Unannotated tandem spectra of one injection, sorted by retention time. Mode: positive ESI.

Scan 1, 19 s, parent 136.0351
strong (>30%): 113.0190 122.0194 136.0350
medium (5-30%): 97.0077 99.0034 125.0191
weak (<5%): 131.0192

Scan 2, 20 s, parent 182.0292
strong (>30%): 159.0133
medium (5-30%): 113.9639 116.9662 130.9822 131.9743 144.9975 156.9974
weak (<5%): 80.9452 105.9631 158.0173 160.0142 176.9810

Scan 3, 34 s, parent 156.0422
strong (>30%): 72.9375 113.9639 131.9744 156.0422
medium (5-30%): 74.0968 74.9379 90.9478 114.9661 115.9641 130.0632 130.9822 132.9777
weak (<5%): 73.9378 108.9584

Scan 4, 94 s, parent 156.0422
strong (>30%): 72.9375 113.9638 131.9744 156.0422
medium (5-30%): 74.0967 90.9478 114.9655 115.9643 130.0628
weak (<5%): 58.0655 73.9378 74.9381 110.1376 132.9755

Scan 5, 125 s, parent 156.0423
strong (>30%): 72.9374 113.9639 156.0423
medium (5-30%): 73.9379 74.0967 90.9480 114.9650 130.0631 131.9744 133.9752
weak (<5%): 115.9642 132.9765

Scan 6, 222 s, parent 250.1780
strong (>30%): 250.1779
medium (5-30%): 193.0833 205.4940
weak (<5%): 52.5366 65.8869 69.1050 96.7105 103.3766 110.7422

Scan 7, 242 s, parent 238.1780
strong (>30%): 238.1778
medium (5-30%): 123.0412 181.0835 206.1565

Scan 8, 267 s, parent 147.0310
strong (>30%): 124.0150
medium (5-30%): 122.0194 123.9645 142.0257
weak (<5%): 97.0078 147.0311

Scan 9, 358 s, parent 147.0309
strong (>30%): 124.0150
medium (5-30%): 122.0192 123.9645 142.0257
weak (<5%): 64.9276 97.0078 147.0310

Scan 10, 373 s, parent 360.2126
strong (>30%): 62.9822 330.2019 360.2129
medium (5-30%): 79.9228 86.8837 174.1501

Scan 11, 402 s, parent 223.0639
strong (>30%): 51.0643 71.8971 95.0858 155.0181 155.9752 163.0740 200.9729 223.0632

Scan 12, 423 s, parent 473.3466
strong (>30%): 64.9780 473.3462
medium (5-30%): 200.9522 352.8976

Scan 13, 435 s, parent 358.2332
strong (>30%): 358.2329
medium (5-30%): 69.0033 78.1053 88.0755 106.0500 181.9913 191.8406 281.2164 307.3734 312.9637

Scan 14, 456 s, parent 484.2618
strong (>30%): 416.2752
medium (5-30%): 62.9824 123.0416 368.2540 386.2649 416.2195 417.2776
weak (<5%): 75.9426 273.6960 301.7830 356.9606

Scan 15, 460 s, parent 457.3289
strong (>30%): 457.3293
medium (5-30%): 109.9238 123.0416 137.0577 195.0996 353.2238

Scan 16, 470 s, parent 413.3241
strong (>30%): 413.3234
medium (5-30%): 123.0417 209.0775 212.0828 404.2397
weak (<5%): 65.9836 96.0994

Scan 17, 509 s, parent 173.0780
strong (>30%): 173.0794
medium (5-30%): 100.0250 120.0426 149.9413 153.0216

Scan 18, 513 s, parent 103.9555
strong (>30%): 62.9295
medium (5-30%): 58.0656

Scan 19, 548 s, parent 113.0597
strong (>30%): 67.0547 70.0403 72.9375 113.0594
medium (5-30%): 55.0548 69.0451 70.0656 71.0494 71.0607 83.0608 85.0648 85.0762 89.0018 90.9477 95.0489 95.0859

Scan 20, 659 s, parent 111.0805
strong (>30%): 111.0806
medium (5-30%): 55.0549 69.0452 70.0657 83.0608 91.0543 93.0448 93.0702

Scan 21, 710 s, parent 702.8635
strong (>30%): 90.9767 158.9643 226.9518
medium (5-30%): 362.9265
weak (<5%): 294.9381

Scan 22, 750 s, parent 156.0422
strong (>30%): 72.9375 113.9638 131.9744 156.0423
medium (5-30%): 74.0968 74.9379 90.9479 114.9647 115.9645 130.0628 132.9767 133.9741
weak (<5%): 73.9381 102.9484 132.9593 140.9510

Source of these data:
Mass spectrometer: Q Exactive
Study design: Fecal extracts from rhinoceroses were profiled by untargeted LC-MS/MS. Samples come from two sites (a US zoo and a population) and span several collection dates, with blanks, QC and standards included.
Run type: blank
Method: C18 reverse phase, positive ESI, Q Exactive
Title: SD Zoo - Rhino fecal samples 2019
